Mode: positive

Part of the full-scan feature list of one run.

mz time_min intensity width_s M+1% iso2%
477.397 17.06 1.3e2 31 - -
504.427 17.06 1.3e2 7 - -
503.415 17.06 1.2e2 7 - -
621.590 17.06 1.2e2 5 - -
476.403 17.06 1.1e2 17 - -
515.407 17.06 1.1e2 12 - -
461.367 17.06 1.1e2 31 - -
502.404 17.06 9.8e1 4 - -
423.342 17.06 9.5e1 21 - -
597.479 17.06 8.5e1 3 - -
497.462 17.06 8.2e1 8 - -
686.528 17.06 7.6e1 7 - -
435.351 17.06 7.6e1 15 - -
511.378 17.06 5.5e1 4 - -
761.198 17.06 5.4e1 9 - -
626.628 17.06 5.2e1 3 - -
182.189 17.06 4.9e1 4 - -
542.428 17.06 1.7e2 11 - -
549.489 17.06 1.6e2 11 - -
504.433 17.06 1.4e2 31 - -
609.593 17.06 1.2e2 6 - -
465.393 17.06 1.2e2 8 - -
379.297 17.06 1.2e2 34 - -
516.431 17.06 1.1e2 26 - -
696.602 17.06 9.6e1 14 - -
467.416 17.06 9.1e1 5 - -
706.687 17.06 6.8e1 6 - -
422.366 17.06 6.4e1 9 - -
714.658 17.06 5.7e1 5 - -
433.340 17.06 5.6e1 11 - -
412.373 17.06 4.9e1 17 - -
535.475 17.07 1.5e2 39 - -
493.430 17.07 1.3e2 9 - -
654.564 17.07 1.2e2 16 - -
671.563 17.07 1.1e2 8 - -
599.509 17.07 1.1e2 5 - -
655.545 17.07 1.1e2 4 - -
451.380 17.07 1.0e2 3 - -
411.348 17.07 9.0e1 24 - -
486.388 17.07 7.7e1 4 - -
421.344 17.07 7.6e1 4 - -
371.285 17.07 7.0e1 6 - -
570.575 17.07 6.9e1 8 - -
661.474 17.07 6.2e1 5 - -
434.361 17.07 5.7e1 2 - -
402.288 17.07 5.0e1 5 - -
660.620 17.08 1.6e2 4 - -
684.576 17.08 1.5e2 25 - -
490.426 17.08 1.0e2 3 - -
610.166 17.08 8.6e1 8 57 -
541.428 17.08 8.5e1 5 - -
639.510 17.08 8.4e1 4 - -
554.437 17.08 7.8e1 9 - -
456.432 17.08 7.2e1 4 - -
556.564 17.08 7.0e1 10 - -
484.478 17.08 6.4e1 13 - -
624.614 17.09 1.5e2 3 - -
507.450 17.09 1.3e2 6 - -
657.544 17.09 1.2e2 8 - -
668.583 17.09 1.2e2 10 - -
273.162 17.09 1.0e2 18 - -
436.378 17.09 9.3e1 11 - -
746.551 17.09 9.0e1 4 - -
790.580 17.09 7.6e1 5 - -
368.303 17.09 6.0e1 10 - -
403.290 17.09 5.9e1 8 - -
513.508 17.09 5.8e1 4 - -
705.674 17.09 4.9e1 3 - -
619.567 17.10 1.6e2 11 - -
612.509 17.10 1.6e2 9 - -
512.400 17.10 1.6e2 16 - -
485.373 17.10 1.5e2 14 - -
640.548 17.10 1.4e2 4 - -
647.584 17.10 1.3e2 3 - -
498.490 17.10 1.0e2 17 - -
678.665 17.10 9.6e1 6 - -
497.472 17.10 7.6e1 9 - -
788.579 17.10 6.7e1 12 - -
760.574 17.10 5.8e1 5 - -
431.329 17.10 5.5e1 5 - -
802.611 17.10 4.8e1 4 - -
670.565 17.11 1.7e2 14 - -
478.416 17.11 1.3e2 23 - -
544.462 17.11 1.3e2 17 - -
658.596 17.11 1.3e2 5 - -
479.413 17.11 1.2e2 9 - -
585.479 17.11 1.2e2 15 - -
487.369 17.11 1.1e2 18 - -
688.640 17.11 1.1e2 61 - -
380.315 17.11 1.0e2 12 - -
661.607 17.11 9.6e1 11 - -
447.348 17.11 9.2e1 7 - -
669.556 17.11 8.8e1 7 - -
681.568 17.11 7.7e1 5 - -
102.091 17.11 7.1e1 17 - -
511.388 17.11 6.3e1 5 - -
732.693 17.11 6.2e1 4 - -
367.303 17.11 6.1e1 11 - -
514.519 17.11 4.9e1 3 - -
571.450 17.12 1.7e2 3 - -
593.557 17.12 1.5e2 3 - -
672.608 17.12 1.2e2 17 - -
495.450 17.12 1.2e2 25 - -
461.360 17.12 1.1e2 6 - -
489.325 17.12 9.1e1 5 - -
740.628 17.12 7.7e1 4 - -
382.333 17.12 5.3e1 10 - -
452.394 17.12 1.6e2 7 - -
547.473 17.12 1.5e2 22 - -
599.487 17.12 1.1e2 8 - -
647.599 17.12 1.1e2 3 - -
499.386 17.12 1.0e2 44 - -
405.311 17.12 8.8e1 14 - -
746.539 17.12 8.8e1 7 - -
540.421 17.12 8.7e1 12 - -
596.482 17.12 7.8e1 3 - -
716.664 17.12 7.7e1 5 - -
527.520 17.12 7.2e1 12 - -
744.547 17.12 6.9e1 5 - -
336.288 17.12 6.3e1 15 - -
369.309 17.12 5.6e1 4 - -
601.502 17.13 1.6e2 5 - -
438.374 17.13 1.6e2 7 - -
660.613 17.13 1.5e2 16 - -
424.360 17.13 1.5e2 14 - -
674.617 17.13 1.5e2 6 - -
505.428 17.13 1.4e2 55 - -
626.545 17.13 1.4e2 7 - -
464.400 17.13 1.3e2 17 - -
366.312 17.13 1.2e2 15 - -
513.403 17.13 1.2e2 9 - -
439.381 17.13 1.0e2 27 - -
408.346 17.13 9.4e1 25 - -
425.362 17.13 8.7e1 15 - -
514.415 17.13 8.5e1 15 - -
422.359 17.13 8.3e1 14 - -
689.530 17.13 7.0e1 8 - -
694.688 17.13 6.5e1 5 - -
354.287 17.13 6.1e1 4 - -
403.298 17.13 6.1e1 6 - -
442.332 17.13 5.4e1 5 - -
624.605 17.14 1.7e2 5 - -
650.628 17.14 1.6e2 9 48 -
561.488 17.14 1.6e2 32 - -
581.553 17.14 1.5e2 16 - -
507.446 17.14 1.5e2 26 - -
481.431 17.14 1.3e2 10 - -
617.545 17.14 1.3e2 3 - -
517.427 17.14 1.2e2 10 - -
491.413 17.14 1.2e2 18 - -
449.373 17.14 1.1e2 4 - -
462.391 17.14 9.7e1 10 - -
488.399 17.14 9.6e1 6 - -
423.349 17.14 9.6e1 7 - -
217.102 17.14 9.2e1 21 - -
452.398 17.15 1.5e2 24 - -
702.519 17.15 1.4e2 11 - -
557.447 17.15 1.4e2 29 - -
493.428 17.15 1.4e2 19 - -
420.321 17.15 1.4e2 16 - -
519.444 17.15 1.3e2 32 - -
503.412 17.15 1.2e2 18 - -
465.404 17.15 1.1e2 11 - -
459.339 17.15 1.1e2 24 - -
443.321 17.15 1.1e2 8 - -
516.425 17.15 1.1e2 6 - -
501.391 17.15 1.1e2 11 - -
393.307 17.15 1.0e2 26 - -
380.320 17.15 9.2e1 11 - -
569.448 17.15 9.0e1 6 - -
638.523 17.15 8.9e1 7 - -
683.556 17.15 8.6e1 5 - -
569.568 17.15 8.2e1 9 - -
706.684 17.15 7.9e1 2 - -
567.442 17.15 6.7e1 4 - -
789.578 17.15 5.9e1 6 - -
416.301 17.15 5.0e1 4 - -
720.697 17.15 4.9e1 4 - -
603.529 17.16 1.5e2 9 - -
466.418 17.16 1.3e2 6 - -
525.494 17.16 1.3e2 41 - -
450.386 17.16 1.2e2 16 - -
502.411 17.16 1.1e2 5 - -
659.507 17.16 9.6e1 7 - -
515.414 17.16 8.9e1 4 - -
399.304 17.16 8.4e1 9 - -
611.606 17.16 8.3e1 12 - -
659.598 17.16 7.5e1 9 - -
383.324 17.16 7.5e1 30 - -
790.564 17.16 7.4e1 14 - -
417.306 17.16 7.3e1 9 - -
426.392 17.16 6.9e1 11 - -
444.331 17.16 5.9e1 2 - -
626.636 17.16 5.1e1 4 - -
540.529 17.17 1.7e2 4 - -
537.492 17.17 1.6e2 37 - -
523.478 17.17 1.5e2 40 - -
512.493 17.17 1.4e2 5 - -
335.270 17.17 1.2e2 44 - -
589.526 17.17 1.2e2 4 - -
712.599 17.17 1.2e2 5 - -
476.406 17.17 1.1e2 7 - -
652.649 17.17 1.1e2 16 - -
475.384 17.17 1.1e2 9 - -
665.653 17.17 7.3e1 6 - -
435.358 17.17 7.0e1 7 - -
349.284 17.17 4.8e1 9 - -
445.311 17.17 1.6e2 12 - -
559.469 17.17 1.2e2 16 - -
657.548 17.17 1.2e2 4 - -
623.611 17.17 9.2e1 4 - -
583.471 17.17 8.9e1 5 - -
484.468 17.17 8.4e1 3 - -
644.476 17.17 7.6e1 4 - -
610.168 17.17 7.2e1 41 - -
434.363 17.17 5.2e1 6 - -
605.548 17.18 1.6e2 9 - -
621.588 17.18 1.4e2 13 - -
609.586 17.18 1.4e2 18 - -
598.512 17.18 1.4e2 4 - -
531.443 17.18 1.3e2 7 - -
511.479 17.18 1.0e2 13 - -
447.343 17.18 9.6e1 7 - -
421.331 17.18 8.7e1 6 - -
471.357 17.18 6.5e1 14 - -
654.578 17.19 1.5e2 5 - -
539.510 17.19 1.4e2 33 - -
567.546 17.19 1.3e2 12 - -
533.463 17.19 1.3e2 31 - -
635.601 17.19 1.3e2 9 - -
617.560 17.19 9.4e1 3 - -
453.401 17.19 9.4e1 14 - -
500.398 17.19 7.6e1 13 - -
660.462 17.19 5.8e1 4 - -
542.541 17.19 5.2e1 4 - -
575.505 17.20 1.5e2 12 - -
509.462 17.20 1.5e2 18 - -
601.494 17.20 1.4e2 4 - -
685.416 17.20 1.1e2 5 64 -
643.545 17.20 1.0e2 4 - -
504.433 17.21 1.5e2 19 - -
680.467 17.21 1.4e2 7 - -
747.517 17.21 1.2e2 4 - -
451.384 17.21 1.2e2 41 - -
665.451 17.21 9.8e1 6 - -
429.304 17.21 9.6e1 14 - -
395.329 17.21 8.2e1 8 - -
405.313 17.21 7.6e1 6 - -
556.562 17.21 6.3e1 12 - -
354.280 17.21 6.0e1 4 - -
679.654 17.21 5.5e1 2 - -
444.336 17.21 4.9e1 4 - -
670.575 17.22 1.5e2 4 - -
584.485 17.22 1.5e2 15 - -
698.593 17.22 1.4e2 15 - -
612.510 17.22 1.4e2 4 - -
415.290 17.22 1.1e2 37 - -
658.606 17.22 1.1e2 6 - -
449.368 17.22 1.1e2 25 - -
663.634 17.22 9.4e1 12 - -
624.519 17.22 8.5e1 3 - -
748.507 17.22 7.1e1 4 - -
371.275 17.22 6.7e1 5 - -
736.518 17.22 6.4e1 5 - -
749.502 17.22 5.8e1 5 - -
412.376 17.22 5.8e1 7 - -
382.320 17.22 5.1e1 3 - -
427.392 17.22 4.8e1 8 - -
438.378 17.23 1.6e2 44 - -
644.583 17.23 1.6e2 17 - -
447.351 17.23 1.0e2 7 - -
421.338 17.23 7.6e1 7 - -
744.561 17.23 7.6e1 7 - -
497.375 17.23 5.4e1 3 - -
430.317 17.23 4.6e1 7 - -
551.509 17.23 1.7e2 6 - -
423.345 17.23 1.0e2 34 - -
680.652 17.23 9.8e1 3 - -
394.332 17.23 9.2e1 48 - -
470.445 17.23 7.5e1 6 - -
527.526 17.23 5.8e1 4 - -
509.457 17.24 1.4e2 12 - -
658.495 17.24 1.4e2 24 - -
699.579 17.24 1.3e2 18 - -
527.416 17.24 1.2e2 16 - -
692.656 17.24 1.1e2 3 - -
488.391 17.24 9.2e1 6 - -
462.384 17.24 9.1e1 13 - -
489.399 17.24 8.9e1 5 - -
655.556 17.24 8.5e1 5 - -
661.622 17.24 7.1e1 3 - -
697.587 17.24 7.0e1 3 - -
689.640 17.24 6.9e1 5 - -
691.662 17.24 5.8e1 5 - -
609.480 17.24 5.3e1 3 - -
384.346 17.24 4.6e1 5 - -
664.638 17.25 1.4e2 4 64 -
702.531 17.25 1.3e2 3 - -
583.453 17.25 8.4e1 3 - -
716.536 17.25 6.8e1 12 - -
718.681 17.25 6.5e1 5 - -
398.355 17.25 5.3e1 6 - -
526.517 17.26 1.6e2 41 - -
591.540 17.26 1.4e2 3 - -
467.413 17.26 1.1e2 10 - -
366.307 17.26 1.1e2 4 - -
448.374 17.26 9.0e1 34 - -
612.620 17.26 4.8e1 6 - -
511.379 17.26 4.6e1 7 - -
571.455 17.27 1.6e2 17 - -
461.367 17.27 1.2e2 28 - -
631.562 17.27 1.1e2 13 - -
443.319 17.27 1.1e2 6 - -
471.352 17.27 7.4e1 7 - -
644.461 17.27 4.6e1 5 - -
708.705 17.27 4.6e1 5 - -
630.574 17.28 1.5e2 4 - -
633.571 17.28 1.4e2 7 - -
587.484 17.28 1.3e2 6 - -
575.514 17.28 1.2e2 4 - -
487.364 17.28 1.2e2 5 - -
391.284 17.28 1.2e2 16 - -
516.424 17.28 1.1e2 5 - -
498.481 17.28 1.1e2 14 37 -
583.579 17.28 8.1e1 5 - -
397.332 17.28 7.8e1 13 - -
417.303 17.28 6.9e1 5 - -
716.671 17.28 6.8e1 6 - -
377.305 17.28 4.7e1 7 - -
553.523 17.28 1.3e2 5 - -
612.502 17.28 1.3e2 3 - -
481.425 17.28 1.2e2 17 - -
746.548 17.28 9.0e1 6 - -
790.568 17.28 5.9e1 6 - -
458.354 17.28 5.1e1 8 - -
531.422 17.29 1.6e2 5 - -
577.525 17.29 1.5e2 6 - -
535.481 17.29 1.5e2 8 - -
699.195 17.29 1.3e2 8 - -
519.436 17.29 1.3e2 7 - -
668.593 17.29 1.2e2 7 - -
477.402 17.29 1.2e2 9 - -
702.662 17.29 9.5e1 20 - -
569.448 17.29 9.1e1 7 - -
726.614 17.29 8.8e1 7 - -
405.306 17.29 8.6e1 10 - -
704.663 17.29 8.2e1 6 - -
680.672 17.29 7.9e1 8 - -
555.545 17.29 7.1e1 13 - -
352.297 17.29 5.7e1 11 - -
559.476 17.30 1.0e2 3 - -
689.650 17.30 6.5e1 4 - -
788.597 17.30 5.7e1 11 - -
413.267 17.30 5.2e1 7 - -
833.203 17.30 4.7e1 4 - -
619.571 17.31 1.6e2 9 - -
584.477 17.31 1.3e2 4 - -
490.423 17.31 1.3e2 7 - -
712.605 17.31 1.1e2 4 - -
497.461 17.31 1.0e2 12 - -
703.527 17.31 9.3e1 22 - -
541.433 17.31 8.2e1 5 - -
710.626 17.31 7.8e1 4 - -
409.342 17.31 7.4e1 23 - -
721.580 17.31 6.3e1 3 - -
412.371 17.31 5.8e1 4 - -
742.553 17.31 5.5e1 5 - -
517.420 17.32 1.2e2 9 - -
545.454 17.32 1.1e2 5 - -
501.395 17.32 9.0e1 4 - -
672.497 17.32 7.1e1 7 - -
784.629 17.32 6.2e1 5 - -
701.203 17.32 5.8e1 6 - -
645.484 17.32 5.0e1 5 - -
658.484 17.33 1.3e2 8 - -
677.634 17.33 1.0e2 9 - -
444.334 17.33 4.9e1 5 - -
512.500 17.34 1.3e2 10 - -
668.585 17.34 1.0e2 4 - -
499.399 17.34 8.8e1 4 - -
500.396 17.34 7.9e1 4 - -
484.466 17.34 7.4e1 4 - -
523.477 17.34 1.6e2 24 - -
640.543 17.34 1.2e2 5 - -
770.568 17.34 1.1e2 4 - -
567.547 17.34 1.1e2 9 - -
425.366 17.34 7.8e1 7 - -
953.645 17.34 6.7e1 3 - -
542.539 17.34 5.9e1 6 - -
776.520 17.34 4.9e1 3 - -
589.521 17.35 1.2e2 7 - -
467.408 17.35 1.0e2 11 - -
502.410 17.35 9.6e1 21 - -
612.158 17.35 8.8e1 5 - -
948.698 17.35 7.6e1 4 77 -
733.548 17.35 6.0e1 9 - -
215.124 17.35 5.1e1 21 - -
518.448 17.36 1.6e2 51 - -
619.561 17.36 1.5e2 3 - -
702.525 17.36 1.5e2 15 - -
